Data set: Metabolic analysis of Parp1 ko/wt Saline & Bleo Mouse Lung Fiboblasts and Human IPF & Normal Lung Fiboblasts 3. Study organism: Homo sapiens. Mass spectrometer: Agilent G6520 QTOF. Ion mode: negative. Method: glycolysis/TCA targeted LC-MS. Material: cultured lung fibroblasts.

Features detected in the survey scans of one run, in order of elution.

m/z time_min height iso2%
269.248 32.47 6.5e2 -
262.063 32.48 7.0e2 -
299.000 32.48 6.0e2 -
261.131 32.48 4.6e2 -
883.996 32.50 5.0e2 -
280.976 32.50 4.8e2 -
230.987 32.50 4.8e2 -
757.984 32.52 5.8e2 -
121.031 32.53 9.5e2 -
599.096 32.53 5.5e2 -
725.500 32.53 5.3e2 -
192.069 32.55 6.6e2 -
984.989 32.55 4.7e2 -
265.146 32.57 6.9e2 -
288.910 32.58 6.7e2 -
136.889 32.58 6.5e2 -
316.061 32.58 5.2e2 -
116.071 32.63 4.4e2 -
174.056 32.65 5.2e2 -
257.240 32.65 4.7e2 -
130.086 32.67 8.0e2 -
593.974 32.67 6.6e2 -
724.493 32.67 6.1e2 -
1006.975 32.67 5.0e2 -
723.497 32.68 5.2e2 -
195.028 32.68 4.7e2 -
113.020 32.68 4.5e2 -
177.038 32.70 9.0e2 -
158.081 32.70 6.3e2 -
195.036 32.70 5.0e2 -
352.855 32.70 4.5e2 -
417.072 32.72 8.6e2 -
724.988 32.72 6.9e2 -
1007.997 32.73 9.3e2 -
293.179 32.73 8.5e2 -
299.002 32.73 7.2e2 -
608.101 32.73 6.5e2 -
305.246 32.73 5.9e2 -
234.001 32.73 4.7e2 -
257.926 32.75 5.9e2 -
1040.311 32.75 5.4e2 -
305.019 32.77 9.0e2 -
347.011 32.77 8.0e2 -
288.908 32.77 7.5e2 -
171.100 32.78 8.0e2 -
173.957 32.78 6.3e2 -
725.517 32.78 5.1e2 -
1036.063 32.78 4.9e2 -
242.175 32.80 4.5e2 -
250.039 32.82 5.6e2 -
437.103 32.82 4.7e2 -
725.993 32.82 4.5e2 -
223.020 32.87 8.9e2 -
336.896 32.87 7.7e2 -
449.099 32.87 5.2e2 -
387.015 32.87 4.5e2 -
121.034 32.88 9.9e2 -
187.097 32.88 4.9e2 -
234.925 32.88 4.7e2 -
242.172 32.88 4.5e2 -
199.169 32.90 7.0e2 -
249.973 32.90 6.9e2 -
265.150 32.90 5.4e2 -
177.038 32.92 7.7e2 -
1046.000 32.92 7.4e2 -
151.051 32.92 5.7e2 -
142.022 32.92 4.8e2 -
828.992 32.93 5.0e2 -
303.230 32.95 6.0e2 -
345.086 32.95 5.6e2 -
138.019 32.95 5.0e2 -
212.928 32.97 4.8e2 -
332.913 32.98 6.5e2 -
211.062 32.98 5.4e2 -
312.909 33.00 8.8e2 -
176.987 33.00 8.6e2 -
325.019 33.00 7.3e2 -
725.503 33.00 6.2e2 -
92.925 33.00 5.9e2 -
380.982 33.00 5.7e2 -
325.179 33.00 5.6e2 -
983.268 33.02 5.1e2 -
174.059 33.02 4.4e2 -
796.021 33.03 8.7e2 -
293.175 33.03 8.2e2 -
340.999 33.03 5.9e2 -
1006.980 33.03 5.8e2 -
130.992 33.03 5.7e2 -
303.232 33.03 5.6e2 -
262.060 33.03 4.7e2 -
121.031 33.08 9.5e2 -
271.156 33.08 6.5e2 -
286.100 33.08 5.0e2 -
724.484 33.10 7.2e2 -
299.002 33.12 7.5e2 -
423.089 33.12 6.6e2 -
136.935 33.12 5.9e2 -
388.815 33.12 5.0e2 -
858.978 33.12 4.9e2 -
828.981 33.12 4.7e2 -
